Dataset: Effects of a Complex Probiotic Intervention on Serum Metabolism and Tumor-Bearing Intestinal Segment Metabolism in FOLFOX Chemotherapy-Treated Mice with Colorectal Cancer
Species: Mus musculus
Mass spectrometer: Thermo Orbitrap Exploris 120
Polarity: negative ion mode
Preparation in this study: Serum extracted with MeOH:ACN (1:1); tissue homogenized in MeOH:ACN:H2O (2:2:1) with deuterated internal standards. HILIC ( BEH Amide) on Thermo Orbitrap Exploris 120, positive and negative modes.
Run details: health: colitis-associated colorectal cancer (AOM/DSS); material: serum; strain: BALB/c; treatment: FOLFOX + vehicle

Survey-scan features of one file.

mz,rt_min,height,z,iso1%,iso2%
787.550,1.66,7.1e5,1,73,-
841.491,1.66,5.7e5,-,-,-
99.045,1.66,5.0e5,-,-,-
144.045,1.66,4.9e5,-,-,-
905.599,1.66,4.7e5,-,-,-
821.509,1.66,4.7e5,1,77,-
363.072,1.66,4.6e5,-,-,-
82.394,1.66,4.2e5,-,-,-
91.068,1.66,4.0e5,-,-,-
797.651,1.66,3.9e5,-,-,-
164.839,1.66,3.7e5,-,-,-
135.894,1.66,3.7e5,-,-,-
94.070,1.66,3.5e5,-,-,-
223.996,1.66,3.3e5,-,-,-
197.022,1.66,3.1e5,-,-,-
116.035,1.66,2.7e5,-,-,-
111.008,1.66,2.3e5,-,-,-
105.019,1.66,2.2e5,-,-,-
659.054,1.66,1.6e5,-,-,-
226.011,1.68,1.9e6,-,-,-
779.580,1.68,1.9e6,1,44,41
191.019,1.68,1.3e6,-,-,-
101.024,1.68,1.3e6,-,-,-
823.523,1.68,9.4e5,1,41,69
874.663,1.68,9.1e5,1,45,-
617.271,1.68,8.0e5,-,-,-
122.975,1.68,7.9e5,-,-,-
749.533,1.68,7.1e5,-,-,-
713.557,1.68,7.0e5,-,-,-
831.614,1.68,6.3e5,1,64,-
75.008,1.68,6.0e5,-,-,-
85.285,1.68,5.3e5,-,-,-
217.029,1.68,4.7e5,-,-,-
852.536,1.68,3.9e5,-,-,-
165.019,1.68,3.9e5,-,-,-
303.012,1.68,3.8e5,-,-,-
195.032,1.68,3.7e5,-,-,-
214.995,1.68,3.7e5,-,-,-
119.034,1.68,3.5e5,-,-,-
145.014,1.68,3.3e5,-,-,-
